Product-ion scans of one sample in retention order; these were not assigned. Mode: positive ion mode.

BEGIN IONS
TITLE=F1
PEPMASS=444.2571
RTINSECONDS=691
337.1842 100
147.1011 77
103.0756 75
295.1375 38
444.2596 35
338.1866 30
207.0882 8
296.1391 8
355.1941 8
239.0897 6
339.1828 6
297.1358 5
148.1034 4
442.3768 4
104.0769 4
337.2303 4
END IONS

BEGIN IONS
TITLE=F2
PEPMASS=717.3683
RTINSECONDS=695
717.3744 100
107.0548 10
311.1663 10
393.1583 9
293.1487 8
647.3220 8
647.4154 7
116.0576 7
395.1683 7
315.0341 6
268.1519 6
265.1695 6
177.1315 6
227.2030 6
125.0396 5
209.1428 5
225.1193 5
176.9966 5
152.0787 5
207.1725 5
213.1232 5
601.0345 5
212.0594 5
175.0712 5
219.1199 5
560.2569 5
270.0891 5
283.2651 5
END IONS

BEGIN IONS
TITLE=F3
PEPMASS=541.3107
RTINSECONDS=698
313.1782 100
541.3120 24
295.1671 22
314.1813 20
151.1110 10
251.1423 10
267.1713 8
296.1714 5
277.1580 5
207.1142 4
225.1255 4
355.1880 4
253.1211 4
249.1625 4
315.1854 3
211.1084 3
END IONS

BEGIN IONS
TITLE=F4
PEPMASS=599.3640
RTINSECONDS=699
313.1756 100
295.1673 94
267.1766 44
355.1890 43
296.1685 41
277.1573 39
107.0476 37
312.1635 34
253.1189 29
314.1891 27
311.1652 25
279.1678 21
177.1252 21
337.1746 21
249.1658 21
209.1282 19
159.0802 18
149.0924 17
173.0972 16
211.1114 16
314.2219 16
295.1971 15
225.1275 15
597.2969 15
165.0925 14
193.1561 14
119.0845 13
201.0984 13
END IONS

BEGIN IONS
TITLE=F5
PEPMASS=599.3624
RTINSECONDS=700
295.1665 100
313.1759 48
267.1748 33
277.1546 31
355.1873 22
296.1731 21
149.0956 21
253.1245 15
337.1787 14
314.1798 12
107.0488 12
249.1657 12
268.1763 12
278.1637 12
356.1901 12
175.0733 8
373.2014 8
211.0728 7
177.1259 7
211.1110 7
209.1276 7
239.1086 7
338.1776 7
159.0816 6
193.1584 6
227.1046 6
171.1155 6
311.1695 6
END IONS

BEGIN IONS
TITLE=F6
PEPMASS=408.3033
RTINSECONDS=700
250.1753 100
221.1724 47
236.1606 33
266.1714 26
406.2887 15
81.0191 15
251.1789 14
94.0257 14
206.1514 14
178.1203 13
192.1352 12
150.0884 8
362.2974 8
222.1766 8
164.1029 7
191.1747 6
109.1001 6
108.0424 5
248.1656 5
217.1915 5
220.1652 5
267.1736 5
249.1663 4
149.1313 4
252.1819 4
363.3077 4
203.1751 3
95.0333 3
END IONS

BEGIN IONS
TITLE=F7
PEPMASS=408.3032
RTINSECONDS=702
250.1763 100
236.1617 43
221.1725 39
266.1714 36
406.2911 20
150.0874 19
164.1069 18
81.0217 16
251.1780 16
178.1183 14
205.1954 13
206.1473 12
192.1356 10
362.2976 10
191.1783 9
220.1651 9
222.1763 8
203.1768 8
163.1457 6
248.1615 6
237.1619 5
165.1099 5
363.3068 5
408.3069 5
95.0857 5
94.0261 5
179.1776 4
149.1303 4
END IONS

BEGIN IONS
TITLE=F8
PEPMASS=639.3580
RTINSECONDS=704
295.1703 100
311.1661 71
313.1754 53
133.0654 45
175.1114 42
337.1771 34
107.0501 33
639.3621 31
355.1845 29
247.1507 27
411.1812 27
177.1274 23
267.1743 21
293.1535 19
108.0520 18
149.0933 16
227.0893 15
277.1481 15
209.1513 14
565.3190 13
260.9063 13
223.1638 13
353.1761 13
329.1766 12
413.2304 12
578.1553 12
96.9191 11
314.1771 11
END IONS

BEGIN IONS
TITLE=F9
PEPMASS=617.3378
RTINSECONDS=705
617.3420 100
423.2095 88
335.1578 50
424.2152 19
336.1595 12
317.1472 8
295.1678 7
313.1762 6
287.1615 6
217.1213 5
107.0500 4
425.2089 4
425.2350 4
END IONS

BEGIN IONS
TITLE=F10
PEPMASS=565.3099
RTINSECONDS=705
313.1761 100
314.1799 21
565.3125 20
295.1654 16
133.0634 13
175.1106 9
505.2893 9
267.1733 8
251.1403 5
225.1233 5
277.1519 5
253.1214 5
249.1617 4
355.1872 4
207.1165 4
285.1830 4
395.1804 4
199.1151 3
END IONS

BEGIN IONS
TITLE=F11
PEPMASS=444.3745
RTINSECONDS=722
228.1930 100
163.1465 88
173.1320 78
175.1447 78
425.3771 62
442.3690 54
427.3579 49
123.1144 46
133.0919 46
193.1588 42
111.0792 31
149.0925 28
211.1612 28
245.1684 28
181.1571 25
192.1815 23
203.1345 23
83.0875 22
191.1750 22
271.2161 22
95.0980 22
217.2000 22
177.1855 21
328.9236 20
151.1067 20
123.0754 19
426.3698 19
105.0690 19
END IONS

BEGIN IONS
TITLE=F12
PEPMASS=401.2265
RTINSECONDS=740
295.1671 100
313.1793 93
383.2198 67
401.2297 53
296.1735 22
267.1728 19
365.2079 17
225.1253 16
384.2223 16
277.1547 15
314.1795 13
199.1125 11
173.0938 8
285.1883 8
227.1395 7
253.1514 7
187.1094 7
253.1169 6
135.0798 6
239.1427 6
137.0964 5
209.1288 5
147.0793 5
123.0439 5
229.1190 4
255.1333 4
249.1585 4
278.1573 4
END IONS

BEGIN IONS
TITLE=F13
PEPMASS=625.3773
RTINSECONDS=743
295.1673 100
177.1268 88
489.2939 33
107.0511 31
313.1848 28
173.0932 22
265.1565 21
159.0772 17
277.1484 17
313.1497 16
286.1830 16
249.1592 16
201.1187 14
178.1252 14
207.1181 14
168.0340 14
297.1760 14
157.0961 14
185.0946 14
283.2602 14
471.2923 13
174.0996 13
589.3360 13
227.1370 12
221.1497 12
183.0863 11
239.1720 10
137.0964 9
END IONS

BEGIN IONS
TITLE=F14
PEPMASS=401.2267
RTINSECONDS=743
295.1682 100
313.1786 99
383.2197 82
401.2269 47
225.1247 33
365.2081 28
296.1757 23
277.1552 18
314.1914 15
253.1228 15
384.2220 15
135.0807 13
285.1890 12
189.0910 12
253.1574 11
195.1101 10
267.1810 10
187.1122 10
199.1067 8
133.0625 7
177.0868 7
383.3277 7
137.0973 7
315.1902 7
267.2751 7
245.1203 7
161.1003 6
87.0507 6
END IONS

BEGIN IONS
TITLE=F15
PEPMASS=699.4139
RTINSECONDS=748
699.4153 100
311.1579 23
353.1758 12
293.1469 10
563.3318 9
294.1522 8
227.1970 7
335.1539 7
296.1713 6
312.1678 5
149.0976 4
135.1225 4
636.7117 4
243.2066 4
105.0683 4
518.1240 4
217.1850 4
228.1028 4
103.0970 4
203.1803 4
224.0766 4
268.2561 3
158.9751 3
435.1813 3
161.8732 3
343.8900 3
355.1656 3
633.3954 3
END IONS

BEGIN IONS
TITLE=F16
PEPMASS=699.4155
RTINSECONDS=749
699.4179 100
311.1642 39
294.1552 11
293.1530 11
95.0475 8
133.0610 8
325.1886 7
107.0509 7
354.1786 7
197.0979 7
197.1319 7
227.1984 7
295.0980 6
353.1715 6
175.1080 6
338.1593 5
579.2744 5
265.1536 5
296.1968 5
133.0164 5
381.2959 5
249.1640 5
148.0532 5
119.0859 4
243.7649 4
267.1826 4
295.1713 4
383.2069 4
END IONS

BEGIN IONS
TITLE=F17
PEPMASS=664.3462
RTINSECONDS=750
495.2329 100
664.3512 84
435.2114 59
496.2365 29
393.1662 20
436.2166 16
333.1428 10
409.3780 8
311.1628 7
293.1479 6
497.2303 4
394.1742 4
312.1623 4
END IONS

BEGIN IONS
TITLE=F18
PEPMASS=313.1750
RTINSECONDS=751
313.1780 100
295.1689 18
267.1750 11
225.1244 8
145.1026 8
195.1157 8
285.1832 8
253.1247 7
173.0952 6
123.0789 5
277.1545 5
135.0751 5
171.0769 4
161.0977 4
169.1012 4
133.1010 4
185.0927 4
159.0772 4
193.0984 4
163.0723 3
217.0862 3
107.0829 3
268.1769 3
296.1901 3
135.1206 3
215.1144 3
278.1573 3
183.1183 3
END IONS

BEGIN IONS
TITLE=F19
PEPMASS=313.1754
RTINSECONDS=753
313.1779 100
295.1690 29
163.1114 11
217.1183 11
225.1228 10
173.0943 9
253.1209 9
211.1089 8
123.0780 8
227.1426 8
199.1092 8
189.0936 7
243.1326 7
93.0719 7
195.1182 7
121.1055 6
267.1760 6
133.0622 5
147.1164 5
277.1541 5
161.1351 4
197.1282 4
297.2371 4
212.1208 4
171.1156 4
173.0599 4
202.1259 4
262.1374 4
END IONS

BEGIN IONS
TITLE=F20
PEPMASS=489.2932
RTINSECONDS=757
177.1266 100
107.0486 26
178.1303 13
489.2983 12
83.0862 5
END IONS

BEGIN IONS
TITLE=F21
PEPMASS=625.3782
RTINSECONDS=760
295.1660 100
567.3303 68
277.1550 42
121.0676 32
133.0620 26
296.1682 25
225.1277 24
227.1124 24
355.1793 24
197.1337 23
241.1609 23
199.1489 22
267.1833 22
335.1602 20
235.1188 20
169.1000 19
177.0552 19
207.1128 19
239.1783 18
167.0947 18
198.1010 17
465.3351 17
191.1752 17
139.1665 16
168.0392 16
459.2076 16
204.0402 16
273.1037 15
END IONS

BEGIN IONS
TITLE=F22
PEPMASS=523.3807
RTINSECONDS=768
463.3525 100
464.3546 40
481.3638 29
83.0219 12
482.3637 9
465.3647 8
297.1836 6
523.3785 3
END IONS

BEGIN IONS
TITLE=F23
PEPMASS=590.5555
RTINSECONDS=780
590.5591 100
295.1671 27
531.3063 8
573.5358 8
240.2303 5
337.1757 5
296.1734 5
277.1532 2
267.1740 2
356.1908 2
355.1902 2
574.5339 2
268.1699 1
338.1751 1
295.2165 1
532.3303 1
313.1725 1
225.1266 1
532.2888 1
587.1939 1
297.1743 1
531.3622 1
531.3994 1
END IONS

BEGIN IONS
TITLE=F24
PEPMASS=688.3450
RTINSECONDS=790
688.3514 100
587.2955 89
393.1660 39
527.2731 33
588.2955 32
333.1422 13
394.1708 8
528.2799 8
311.1632 6
589.3033 5
293.1549 4
334.1480 4
END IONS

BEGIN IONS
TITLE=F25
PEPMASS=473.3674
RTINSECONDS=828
459.2744 100
279.1636 65
109.0990 64
133.0830 63
133.0980 61
197.1320 58
177.1600 52
414.2752 51
439.3503 51
177.1925 39
95.0884 38
297.3067 38
123.1155 35
159.1006 34
269.2253 34
169.1877 34
72.0517 33
160.8456 33
131.1022 32
283.2018 32
440.3852 32
191.1731 31
323.2556 31
366.8482 30
398.2938 30
320.0647 29
421.2940 29
213.1611 29
END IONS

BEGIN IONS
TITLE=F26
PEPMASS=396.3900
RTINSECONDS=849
338.3408 100
321.3143 21
339.3457 13
137.0606 12
177.0928 11
111.1157 6
149.1320 5
163.1470 4
303.3069 4
191.1760 4
123.1195 4
177.1622 4
135.1185 4
81.0719 3
83.0870 3
109.1042 3
END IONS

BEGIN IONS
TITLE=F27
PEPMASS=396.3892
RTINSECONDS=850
338.3401 100
339.3441 17
321.3127 13
303.3030 6
100.0766 3
END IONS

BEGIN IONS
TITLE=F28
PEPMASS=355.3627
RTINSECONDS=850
338.3407 100
339.3437 22
321.3135 20
303.3018 10
322.3174 5
111.1169 5
97.1014 5
83.0870 3
149.1319 3
END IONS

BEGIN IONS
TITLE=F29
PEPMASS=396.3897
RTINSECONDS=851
338.3408 100
339.3427 16
321.3150 13
303.3053 4
END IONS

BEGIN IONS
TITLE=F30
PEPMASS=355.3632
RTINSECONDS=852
338.3408 100
339.3441 29
321.3136 23
303.3037 10
97.1017 5
111.1170 5
149.1329 4
322.3176 4
83.0864 4
156.1370 4
114.0914 4
135.1159 3
128.1075 3
END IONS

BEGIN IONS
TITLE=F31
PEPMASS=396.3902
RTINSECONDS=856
338.3386 100
339.3436 13
321.3115 10
124.0378 6
111.1207 5
337.2794 5
95.0855 5
379.2513 4
380.2516 4
83.0853 3
81.0710 3
181.1550 3
END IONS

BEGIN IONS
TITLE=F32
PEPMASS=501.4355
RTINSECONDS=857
425.3772 100
423.3208 67
423.3628 57
426.3747 32
441.3667 31
165.0965 22
461.3528 21
137.1275 20
424.3436 20
135.1286 19
191.1815 17
189.1634 16
127.1097 15
501.4335 15
217.1948 14
439.3959 14
191.1039 12
110.1223 12
467.3438 12
83.0871 11
427.3993 11
467.3733 11
163.1427 10
318.7863 10
407.3624 10
425.3299 10
97.0682 10
354.3767 9
END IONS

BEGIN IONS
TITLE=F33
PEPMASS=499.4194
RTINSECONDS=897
88.0761 100
423.3616 90
441.3759 58
424.3470 30
437.2843 25
254.2452 24
442.3921 24
497.3750 24
499.4225 23
425.3783 20
95.0894 18
407.3646 17
217.1908 16
147.1142 14
405.3476 14
163.1458 14
272.2507 13
201.1585 12
161.1334 12
243.3065 11
168.0354 11
89.0803 10
453.0069 10
254.1917 10
219.2087 9
147.0419 9
284.2369 9
369.2973 9
END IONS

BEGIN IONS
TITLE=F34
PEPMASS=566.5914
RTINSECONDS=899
266.1383 100
508.5424 53
248.1279 30
267.1404 22
509.5377 17
378.2643 10
295.1675 8
202.1183 6
97.0252 4
230.1225 4
201.1568 3
220.1341 3
547.4232 3
121.1043 3
END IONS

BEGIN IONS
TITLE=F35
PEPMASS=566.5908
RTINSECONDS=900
266.1364 100
508.5402 37
248.1255 22
267.1407 10
378.2652 6
95.0856 5
313.1802 4
107.0487 4
164.9316 3
202.1192 3
209.0447 3
310.3316 3
133.0854 3
231.1003 3
END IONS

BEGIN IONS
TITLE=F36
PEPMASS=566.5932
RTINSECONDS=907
508.5432 100
523.3701 13
547.4333 10
295.1776 8
191.1760 8
83.0226 8
509.5445 8
548.4348 7
313.1833 6
508.4962 6
277.1585 6
151.1120 5
461.3458 5
298.2742 5
483.3704 5
194.1034 5
564.3681 5
299.3051 4
94.0676 4
293.1397 4
201.1624 4
268.8982 4
267.1830 4
505.3497 4
161.0197 4
224.1274 4
205.1687 4
404.2432 4
END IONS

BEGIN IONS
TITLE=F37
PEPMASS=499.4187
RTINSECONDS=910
441.3689 100
499.4212 40
191.1782 27
217.1921 21
97.0650 12
149.1303 12
251.1998 11
203.1765 11
147.1150 11
218.1965 9
442.3698 9
177.1619 8
233.1893 8
163.1457 7
137.1287 6
95.0825 5
497.3795 5
143.1039 5
237.1799 5
231.2092 5
161.1326 5
189.1654 5
423.3642 5
313.2815 5
109.1027 4
123.1122 4
121.1009 4
191.1071 4
END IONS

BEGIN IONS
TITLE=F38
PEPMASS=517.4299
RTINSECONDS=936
439.3902 100
421.3797 50
440.3951 42
381.3518 25
149.1314 24
231.2111 24
207.1724 22
422.3845 20
219.2087 18
123.1166 16
161.1303 15
217.1938 14
479.3851 14
177.1641 13
233.2258 13
189.1619 13
163.1460 12
203.1790 12
205.1932 12
137.1320 11
382.3516 10
215.1786 9
135.1159 9
147.1158 9
191.1804 9
95.0837 8
175.1472 8
109.1000 8
END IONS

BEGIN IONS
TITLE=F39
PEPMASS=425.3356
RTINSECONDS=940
165.0893 100
423.3956 36
425.3384 28
163.1479 17
149.1308 16
205.1202 16
191.1781 15
205.1925 13
203.1785 13
109.1005 13
123.1151 13
166.0934 13
219.2099 9
95.0854 9
177.1637 9
121.1014 8
135.1164 8
217.1931 8
137.1296 7
299.2696 5
245.2242 5
189.1636 5
179.1044 4
81.0710 4
161.1305 4
247.2390 4
147.1159 4
231.2097 4
END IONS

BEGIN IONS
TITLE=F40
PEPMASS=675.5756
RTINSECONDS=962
409.3809 100
423.3985 94
205.1953 29
410.3813 26
149.1311 24
163.1454 21
424.4020 19
217.1962 17
219.2110 17
251.1994 15
191.1774 14
135.1149 14
231.2097 14
203.1798 14
137.1321 13
123.1171 12
245.2220 11
151.1463 10
271.2450 10
673.6378 9
177.1626 9
109.1001 9
339.3010 8
299.2717 7
121.0998 7
179.1782 7
193.1976 7
285.2580 7
END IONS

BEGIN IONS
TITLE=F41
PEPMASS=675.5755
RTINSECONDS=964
409.3796 100
423.3964 93
217.1928 30
410.3840 30
149.1308 24
205.1914 23
203.1786 22
299.2708 20
219.2091 19
109.1013 15
137.1330 15
163.1499 14
339.3015 13
231.2053 11
107.0844 11
123.1167 11
245.2270 11
189.1648 10
673.6393 10
177.1690 9
424.4055 9
191.1775 8
135.1151 7
121.0994 7
97.0988 6
658.5941 6
657.5977 6
251.2012 6
END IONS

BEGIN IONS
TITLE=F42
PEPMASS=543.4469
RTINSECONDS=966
177.0544 100
195.0620 26
88.0764 19
541.4280 10
121.1051 9
135.1148 9
411.3238 6
313.1817 6
109.1003 5
275.2289 5
81.0705 5
178.0568 5
424.3752 5
173.1319 4
247.2016 4
193.1630 4
145.0249 4
189.1599 4
137.1300 4
201.1713 4
423.3581 4
412.3277 4
147.1142 4
379.3414 4
541.3770 4
351.3590 4
217.1947 4
315.2570 4
END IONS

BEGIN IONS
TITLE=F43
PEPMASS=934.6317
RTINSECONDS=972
934.6411 100
749.4251 72
693.3621 44
527.2988 41
750.4258 33
805.4847 28
637.2993 26
694.3677 19
471.2351 17
731.4157 11
528.3003 11
581.2390 11
806.4928 10
638.3030 9
583.3612 9
415.1755 9
675.3481 8
751.4313 7
259.1675 6
639.4246 6
472.2405 5
861.5484 5
219.1690 5
732.4225 4
582.2397 3
862.5545 3
843.5321 3
695.3734 3
END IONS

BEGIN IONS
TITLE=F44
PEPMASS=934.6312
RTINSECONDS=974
934.6403 100
749.4249 76
693.3599 41
527.2976 33
750.4319 33
805.4870 25
637.2981 25
694.3677 15
471.2329 12
731.4108 11
581.2389 10
806.4921 9
528.3053 9
638.3019 7
751.4354 7
639.4167 7
583.3691 7
861.5478 5
675.3482 5
415.1765 5
895.7062 4
732.4188 4
862.5499 3
807.5036 3
640.4216 3
219.1718 3
733.6678 3
695.3602 3
END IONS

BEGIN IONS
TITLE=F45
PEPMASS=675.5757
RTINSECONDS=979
409.3809 100
423.3959 52
410.3835 26
191.1782 20
149.1322 15
203.1776 15
109.1017 13
205.1935 13
217.1934 12
424.4052 12
123.1159 11
219.2092 10
137.1309 10
95.0846 10
299.2708 9
251.2008 7
179.1792 7
177.1615 7
189.1626 7
163.1452 6
245.2266 6
231.2068 6
271.2393 5
121.1008 5
193.1947 5
259.2386 5
257.2241 4
175.1471 4
END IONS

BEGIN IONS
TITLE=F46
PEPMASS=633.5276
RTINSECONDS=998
409.3822 100
191.1798 40
109.1029 24
410.3824 23
217.1921 19
135.1165 19
205.1910 19
601.4918 18
149.1320 16
219.2037 15
167.1012 11
423.3900 9
177.1673 8
503.2174 7
201.1693 7
163.1496 7
173.1587 7
314.1772 6
157.1259 6
95.0515 5
227.0714 5
72.0382 5
151.1120 5
113.0746 5
121.9295 5
88.0756 5
193.1904 5
203.1975 5
END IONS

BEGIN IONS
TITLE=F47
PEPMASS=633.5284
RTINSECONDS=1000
409.3811 100
205.1925 26
137.1334 25
203.1793 15
191.1800 14
163.1439 14
149.1313 14
133.0980 11
109.0999 9
135.1169 8
95.0816 7
151.0807 6
193.1197 6
121.0990 6
167.1085 6
189.1647 6
80.9482 6
299.2669 5
423.3917 5
411.3619 5
311.1755 4
192.1935 4
124.1189 4
164.1550 4
177.1554 4
542.1027 4
83.0434 4
148.0824 4
END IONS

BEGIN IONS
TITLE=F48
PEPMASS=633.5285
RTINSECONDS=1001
409.3809 100
191.1773 45
410.3786 20
219.2119 19
205.1954 17
203.1830 13
163.1455 12
149.1361 12
189.1634 10
135.1135 9
121.0988 9
167.1031 7
123.1131 6
192.1790 6
153.0017 6
231.2148 6
175.1463 6
165.1615 5
423.3841 5
204.1821 5
138.1548 5
161.1278 5
191.1041 5
98.1067 5
259.2360 5
83.0216 5
88.0708 5
87.0561 5
END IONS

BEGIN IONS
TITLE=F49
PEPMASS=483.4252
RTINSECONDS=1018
109.1062 100
425.3828 88
85.1066 79
433.2968 75
177.1215 69
175.1160 67
219.2049 66
121.0978 61
425.3733 58
213.1618 52
137.1264 51
187.1414 49
283.1792 49
149.1298 48
227.1956 48
145.1003 46
283.2363 44
423.3760 44
287.2459 42
409.3791 42
449.4395 42
271.1938 41
329.3238 41
240.1209 39
481.4802 38
97.0993 35
93.0849 35
95.0883 34
END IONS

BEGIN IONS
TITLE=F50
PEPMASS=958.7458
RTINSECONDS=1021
465.4281 100
778.6899 78
760.6785 61
779.6920 39
761.6788 30
466.4311 30
940.7435 22
796.6987 22
941.7452 14
797.7031 12
780.6929 8
762.6891 8
261.2209 8
742.6636 8
904.7266 6
922.7294 5
278.2480 5
743.6652 5
798.6993 5
111.1171 4
279.2303 4
664.5826 4
482.4549 4
958.7503 3
467.4371 3
END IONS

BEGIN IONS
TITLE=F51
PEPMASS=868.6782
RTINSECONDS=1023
706.6324 100
707.6354 48
688.6209 13
868.6882 11
708.6398 11
689.6226 7
END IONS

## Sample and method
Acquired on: Maxis II q-TOF
Preparation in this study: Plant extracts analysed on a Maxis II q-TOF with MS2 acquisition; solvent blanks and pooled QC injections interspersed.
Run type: pooled QC
Dataset: Various plant parts
